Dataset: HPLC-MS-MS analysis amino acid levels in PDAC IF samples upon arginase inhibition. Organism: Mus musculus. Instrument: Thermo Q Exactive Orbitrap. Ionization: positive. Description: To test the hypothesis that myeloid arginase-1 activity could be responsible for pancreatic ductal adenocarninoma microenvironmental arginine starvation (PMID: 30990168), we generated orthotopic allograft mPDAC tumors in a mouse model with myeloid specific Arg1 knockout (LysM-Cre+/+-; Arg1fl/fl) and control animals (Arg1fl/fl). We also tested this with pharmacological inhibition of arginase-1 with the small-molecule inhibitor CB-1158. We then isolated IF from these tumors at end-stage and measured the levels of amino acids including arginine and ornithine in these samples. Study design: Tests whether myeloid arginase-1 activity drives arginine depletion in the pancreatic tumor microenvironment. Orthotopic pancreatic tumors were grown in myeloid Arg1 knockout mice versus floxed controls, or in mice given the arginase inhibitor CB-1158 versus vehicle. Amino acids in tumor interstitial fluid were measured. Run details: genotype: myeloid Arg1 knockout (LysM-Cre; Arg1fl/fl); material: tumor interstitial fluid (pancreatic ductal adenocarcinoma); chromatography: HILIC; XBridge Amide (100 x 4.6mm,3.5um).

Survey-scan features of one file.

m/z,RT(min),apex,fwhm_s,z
118.100,7.84,4.9e5,10,-
118.074,7.84,3.2e5,11,-
186.995,7.84,3.1e5,17,-
240.109,7.84,2.7e5,10,-
118.041,7.84,2.0e5,18,-
85.028,7.84,1.9e5,11,-
152.070,7.84,1.7e5,7,-
262.981,7.84,1.6e5,17,-
411.117,7.84,1.5e5,10,-
269.044,7.84,1.3e5,7,-
343.183,7.84,1.2e5,6,-
139.018,7.84,1.1e5,28,-
192.024,7.84,1.1e5,8,-
234.917,7.84,1.1e5,18,-
206.027,7.84,1.0e5,15,-
365.300,7.84,7.2e4,9,-
227.102,7.84,6.8e4,13,-
138.105,7.84,6.6e4,8,-
227.043,7.84,6.5e4,7,-
176.165,7.84,6.5e4,13,-
76.076,7.84,5.9e4,13,-
91.058,7.84,5.7e4,49,-
224.088,7.84,5.5e4,24,-
189.987,7.86,4.9e5,8,-
183.005,7.86,2.7e5,8,-
205.961,7.86,2.6e5,8,-
167.031,7.86,2.4e5,8,-
174.014,7.86,2.3e5,10,-
189.087,7.86,2.1e5,11,-
407.237,7.86,1.8e5,6,-
118.069,7.86,1.6e5,10,-
184.045,7.86,1.6e5,34,-
324.081,7.86,1.6e5,7,-
308.108,7.86,1.5e5,8,-
200.996,7.86,1.3e5,30,-
154.134,7.86,1.1e5,7,-
257.993,7.86,9.7e4,13,-
145.049,7.86,8.1e4,6,-
343.117,7.86,5.7e4,7,-
284.972,7.86,5.3e4,14,-
247.201,7.88,6.0e5,8,-
252.046,7.88,2.8e5,7,-
236.072,7.88,2.3e5,6,-
268.020,7.88,1.3e5,7,-
222.183,7.88,1.0e5,7,-
75.057,7.88,9.0e4,96,-
290.076,7.88,8.0e4,7,-
307.222,7.91,6.6e5,8,1
178.024,7.91,6.1e5,8,-
74.096,7.91,4.9e5,23,-
162.050,7.91,4.7e5,8,-
184.038,7.91,2.5e5,7,-
168.064,7.91,2.5e5,6,-
193.998,7.91,2.2e5,6,-
260.044,7.91,1.8e5,30,-
176.011,7.91,1.4e5,6,-
119.049,7.91,1.3e5,8,-
173.081,7.91,1.2e5,10,-
200.012,7.91,1.1e5,6,-
132.065,7.91,9.2e4,7,-
208.162,7.91,6.1e4,8,-
130.067,7.93,5.4e5,11,-
104.101,7.93,4.7e5,18,-
207.206,7.93,3.2e5,9,-
127.076,7.93,2.3e5,10,-
147.044,7.93,2.0e5,10,-
187.958,7.93,1.5e5,6,-
98.975,7.93,8.8e4,14,-
144.096,7.93,8.7e4,6,-
140.108,7.93,8.6e4,7,-
60.081,7.93,6.9e4,11,-
123.044,7.95,4.5e5,11,-
104.118,7.95,4.4e5,6,-
435.989,7.95,2.0e5,7,-
310.974,7.95,1.8e5,7,-
194.112,7.95,1.8e5,10,-
295.000,7.95,1.6e5,9,-
196.108,7.95,1.3e5,6,-
74.024,7.95,8.4e4,9,-
307.095,7.98,7.8e5,9,1
141.065,7.98,5.7e5,10,-
330.009,7.98,4.9e5,14,-
240.065,7.98,1.7e5,30,-
368.115,7.98,1.3e5,9,-
165.126,7.98,1.2e5,9,-
156.138,7.98,9.3e4,9,-
230.044,7.98,7.7e4,7,-
264.032,7.98,7.0e4,13,-
246.022,8.00,7.7e5,14,-
273.018,8.00,6.5e5,16,-
189.030,8.00,4.9e5,17,-
168.044,8.00,4.4e5,13,-
61.029,8.00,2.6e5,91,-
265.016,8.00,2.5e5,9,-
204.995,8.00,2.1e5,13,-
198.087,8.00,2.1e5,10,-
288.992,8.00,1.7e5,17,-
80.963,8.00,1.5e5,7,-
251.110,8.00,1.1e5,6,-
499.143,8.00,8.2e4,8,-
270.010,8.03,3.9e5,8,-
332.516,8.03,1.8e5,8,-
257.116,8.03,1.8e5,11,-
64.969,8.03,8.6e4,13,-
96.081,8.03,8.5e4,11,-
105.104,8.05,8.7e5,36,-
165.976,8.05,4.1e5,17,-
126.683,8.05,3.5e5,10,-
395.024,8.05,3.3e5,8,-
133.061,8.05,3.2e5,10,-
104.604,8.05,2.2e5,10,-
103.614,8.05,2.2e5,13,-
252.034,8.05,1.8e5,10,-
295.128,8.05,1.6e5,10,-
130.022,8.05,1.6e5,13,-
60.081,8.05,1.2e5,10,-
287.048,8.05,7.6e4,14,-
125.365,8.07,3.4e5,7,-
165.973,8.07,2.3e5,17,-
144.045,8.07,2.0e5,11,-
103.613,8.07,1.7e5,13,-
164.981,8.07,1.7e5,16,-
186.054,8.07,1.6e5,13,-
144.048,8.07,1.5e5,14,-
125.367,8.07,1.4e5,10,-
288.983,8.07,1.3e5,7,-
76.088,8.07,1.2e5,11,-
184.075,8.07,1.2e5,14,-
393.577,8.07,1.1e5,5,-
264.133,8.07,1.0e5,11,-
149.038,8.07,9.9e4,11,-
62.758,8.07,8.4e4,7,-
255.028,8.07,7.8e4,8,-
126.011,8.09,5.3e5,13,-
261.144,8.09,5.1e5,10,-
416.003,8.09,2.9e5,13,-
122.088,8.09,2.4e5,14,-
185.059,8.09,2.2e5,14,-
400.027,8.09,2.2e5,13,-
447.346,8.09,1.4e5,8,-
104.603,8.09,1.0e5,24,-
183.043,8.09,9.7e4,8,-
126.013,8.12,5.4e5,10,-
122.080,8.12,5.2e5,14,-
125.973,8.12,3.5e5,10,-
106.113,8.12,2.7e5,34,-
116.062,8.12,2.3e5,10,-
116.028,8.12,1.7e5,10,-
415.009,8.12,1.4e5,16,-
229.085,8.12,7.9e4,8,-
87.100,8.12,5.8e4,20,-
124.089,8.14,3.4e5,10,-
388.081,8.14,3.4e5,7,-
116.077,8.14,3.4e5,10,-
116.084,8.14,2.8e5,11,-
497.127,8.14,2.8e5,9,-
116.080,8.14,2.2e5,10,-
122.092,8.14,2.1e5,20,-
116.114,8.14,1.7e5,13,-
157.097,8.17,5.4e5,13,-
372.072,8.17,1.6e5,6,-
404.055,8.17,1.3e5,7,-
366.099,8.17,1.3e5,7,-
394.094,8.17,1.2e5,6,-
237.147,8.17,9.3e4,6,-
104.139,8.17,9.3e4,17,-
393.285,8.17,9.1e4,32,-
74.072,8.17,6.6e4,9,-
117.068,8.19,8.1e5,11,-
121.087,8.19,5.1e5,13,-
160.034,8.19,3.0e5,9,-
231.133,8.19,1.5e5,6,-
214.038,8.19,1.3e5,10,-
182.022,8.19,1.3e5,4,-
362.120,8.19,1.2e5,7,-
127.050,8.19,1.0e5,7,-
191.982,8.19,9.1e4,10,-
261.079,8.19,7.5e4,9,-
164.074,8.19,5.1e4,9,-
176.008,8.22,4.1e5,7,-
255.065,8.22,2.1e5,13,-
285.013,8.22,1.9e5,9,-
269.039,8.22,1.8e5,7,-
163.111,8.22,1.7e5,13,-
274.059,8.22,1.1e5,7,-
113.071,8.22,7.3e4,29,-
457.020,8.22,6.1e4,9,-
459.097,8.22,5.0e4,11,-
355.110,8.24,8.3e5,10,1
377.092,8.24,2.7e5,9,-
116.055,8.24,2.0e5,9,-
262.081,8.24,1.5e5,7,-
393.066,8.24,1.5e5,9,-
84.081,8.24,1.4e5,27,-
259.092,8.24,1.3e5,10,-
140.108,8.24,1.2e5,23,-
206.048,8.24,8.5e4,7,-
74.078,8.24,5.5e4,22,-
279.100,8.24,4.1e4,9,-
127.032,8.26,4.0e5,11,-
104.097,8.26,2.6e5,20,-
317.055,8.26,2.1e5,23,-
334.082,8.26,9.9e4,22,-
221.042,8.26,8.9e4,7,-
97.076,8.26,7.8e4,33,-
278.080,8.26,5.5e4,6,-
459.183,8.29,6.2e5,9,1
481.165,8.29,4.3e5,7,1
497.139,8.29,4.2e5,9,1
105.113,8.29,3.8e5,7,-
205.068,8.29,3.6e5,10,-
231.093,8.29,3.0e5,11,-
288.148,8.29,2.1e5,11,-
224.125,8.29,2.0e5,9,-
196.097,8.29,1.5e5,10,-
290.033,8.29,9.1e4,11,-
180.069,8.29,7.4e4,7,-
207.098,8.29,6.4e4,7,-
188.101,8.29,6.1e4,8,-
257.124,8.29,4.3e4,9,-
67.012,8.29,3.7e4,6,-
279.047,8.31,2.1e5,14,-
141.048,8.31,2.0e5,16,-
293.063,8.31,1.1e5,11,-
339.059,8.31,9.4e4,11,-
448.105,8.31,8.8e4,7,-
227.114,8.31,8.7e4,8,-
246.107,8.31,7.8e4,7,-
109.081,8.31,5.8e4,7,-
277.089,8.31,5.6e4,11,-
309.069,8.31,5.5e4,7,-
306.007,8.31,5.2e4,9,-
94.065,8.31,5.0e4,20,-
228.973,8.31,4.9e4,6,-
301.029,8.31,4.6e4,10,-
225.189,8.31,4.3e4,10,-
152.070,8.31,3.8e4,14,-
150.077,8.31,3.7e4,7,-
264.949,8.31,3.2e4,6,-
198.097,8.33,2.6e5,13,-
279.038,8.33,2.5e5,11,-
103.613,8.33,2.1e5,8,-
247.140,8.33,2.0e5,9,-
263.073,8.33,1.7e5,13,-
224.062,8.33,1.1e5,11,-
320.065,8.33,9.8e4,13,-
272.045,8.33,7.9e4,7,-
76.076,8.33,6.4e4,31,-
166.107,8.33,6.3e4,14,-
157.061,8.33,5.5e4,14,-
198.052,8.33,4.6e4,13,-
263.061,8.33,4.6e4,11,-
65.019,8.33,4.4e4,19,-
108.068,8.33,4.3e4,9,-
432.141,8.33,4.2e4,9,-
117.102,8.33,3.9e4,10,-
244.079,8.33,3.4e4,6,-
189.123,8.36,7.6e5,10,-
227.079,8.36,4.2e5,10,1
219.026,8.36,3.3e5,10,-
203.052,8.36,2.7e5,11,-
211.105,8.36,2.5e5,10,-
180.086,8.36,1.8e5,22,-
247.128,8.36,1.6e5,13,-
215.139,8.36,1.5e5,22,-
252.144,8.36,1.2e5,14,-
180.090,8.36,1.1e5,9,-
244.191,8.36,5.3e4,10,-
177.134,8.36,5.2e4,7,-
99.055,8.36,4.6e4,11,-
210.132,8.36,3.9e4,7,-
160.097,8.38,4.4e5,12,1
60.056,8.38,3.3e5,12,-
104.118,8.38,2.8e5,10,-
104.113,8.38,2.5e5,36,-
104.144,8.38,1.8e5,14,-
215.223,8.38,1.7e5,24,-
176.128,8.38,1.7e5,11,-
203.139,8.38,1.1e5,12,-
469.095,8.38,7.3e4,12,-
143.118,8.38,7.0e4,20,-
288.074,8.38,6.5e4,12,-
178.040,8.38,5.6e4,11,-
89.107,8.38,4.4e4,11,-
244.129,8.38,3.9e4,9,-
282.119,8.40,8.0e5,12,1
131.118,8.40,4.9e5,84,1
161.092,8.40,3.3e5,10,-
194.117,8.40,2.9e5,20,-
129.138,8.40,2.9e5,17,-
143.081,8.40,2.0e5,10,-
431.140,8.40,1.3e5,15,-
114.893,8.40,8.8e4,22,-
217.118,8.40,8.7e4,13,-
227.139,8.40,8.3e4,16,-
311.123,8.40,7.4e4,9,-
112.112,8.40,6.9e4,17,-
375.098,8.40,5.8e4,10,-
406.181,8.40,5.5e4,9,-
289.248,8.40,5.0e4,16,-
145.049,8.40,4.5e4,10,-
190.118,8.40,4.4e4,9,-
104.992,8.43,7.2e5,17,-
120.966,8.43,6.5e5,16,-
213.063,8.43,5.6e5,9,-
101.071,8.43,4.4e5,31,-
112.895,8.43,3.2e5,20,-
158.165,8.43,3.1e5,14,-
96.922,8.43,2.9e5,21,-
332.094,8.43,2.9e5,10,-
197.089,8.43,2.8e5,10,-
267.134,8.43,2.7e5,10,-
120.102,8.43,2.4e5,19,-
164.128,8.43,2.2e5,16,-
148.043,8.43,1.9e5,10,-
80.948,8.43,1.9e5,23,-
292.102,8.43,1.7e5,9,-
245.186,8.43,1.4e5,7,-
78.956,8.43,1.4e5,16,-
259.057,8.43,1.3e5,13,-
274.092,8.43,1.1e5,10,-
211.273,8.43,1.1e5,20,-
246.206,8.43,9.5e4,31,-
98.919,8.43,8.7e4,29,-
75.057,8.43,8.4e4,23,-
166.950,8.43,7.1e4,9,-
245.106,8.43,6.8e4,10,-
147.117,8.43,6.6e4,17,-
262.201,8.43,6.5e4,19,-
174.132,8.43,6.5e4,14,-
346.331,8.43,6.4e4,13,-
270.982,8.43,6.2e4,6,-
314.961,8.43,5.8e4,6,-
104.124,8.43,4.4e4,7,-
252.972,8.43,4.1e4,13,-
218.033,8.43,4.1e4,7,-
111.055,8.43,3.9e4,14,-
247.166,8.45,8.6e5,50,-
178.971,8.45,3.1e5,9,-
348.068,8.45,2.4e5,10,-
272.977,8.45,2.2e5,10,-
146.019,8.45,1.6e5,12,-
202.969,8.45,1.3e5,9,-
138.938,8.45,1.1e5,12,-
150.977,8.45,9.4e4,13,-
233.077,8.45,9.1e4,7,-
135.003,8.45,9.0e4,17,-
370.050,8.45,7.8e4,7,-
354.076,8.45,6.6e4,7,-
219.134,8.45,6.6e4,10,-
122.964,8.45,6.1e4,16,-
404.205,8.45,5.6e4,12,-
160.901,8.45,5.3e4,6,-
172.133,8.45,5.0e4,16,-
126.091,8.45,5.0e4,16,-
228.232,8.45,4.9e4,23,-
257.003,8.48,5.1e5,10,-
241.029,8.48,2.8e5,10,-
244.094,8.48,2.0e5,10,-
162.997,8.48,1.8e5,9,-
194.945,8.48,1.2e5,7,-
237.979,8.48,1.2e5,17,-
218.943,8.48,8.8e4,10,-
106.046,8.48,6.9e4,7,-
80.993,8.48,5.0e4,12,-
82.026,8.48,4.2e4,16,-
84.057,8.48,3.9e4,23,-
136.940,8.50,7.3e5,16,-
163.079,8.50,1.8e5,12,-
235.993,8.50,1.7e5,7,-
92.016,8.50,1.5e5,13,-
146.980,8.50,1.3e5,24,-
213.015,8.50,1.1e5,10,-
153.991,8.50,1.0e5,6,-
164.092,8.50,9.3e4,17,-
94.930,8.50,9.0e4,16,-
102.091,8.50,8.9e4,24,-
134.117,8.50,7.3e4,23,-
208.064,8.50,7.2e4,7,-
128.107,8.50,6.4e4,17,-
112.076,8.50,4.8e4,7,-
162.077,8.53,5.0e5,16,-
162.100,8.53,4.9e5,13,-
162.132,8.53,3.2e5,7,-
90.052,8.53,2.9e5,6,-
191.124,8.53,2.8e5,13,-
220.165,8.53,2.1e5,9,-
162.142,8.53,1.5e5,13,-
187.108,8.53,1.4e5,30,-
248.170,8.53,1.4e5,21,-
162.081,8.53,8.8e4,10,-
220.019,8.53,8.2e4,7,-
103.039,8.53,5.1e4,10,-
149.993,8.55,5.4e5,10,-
162.098,8.55,4.6e5,10,-
134.018,8.55,4.0e5,11,-
162.184,8.55,3.1e5,9,-
162.129,8.55,3.0e5,11,-
165.966,8.55,2.5e5,9,-
90.059,8.55,1.7e5,13,-
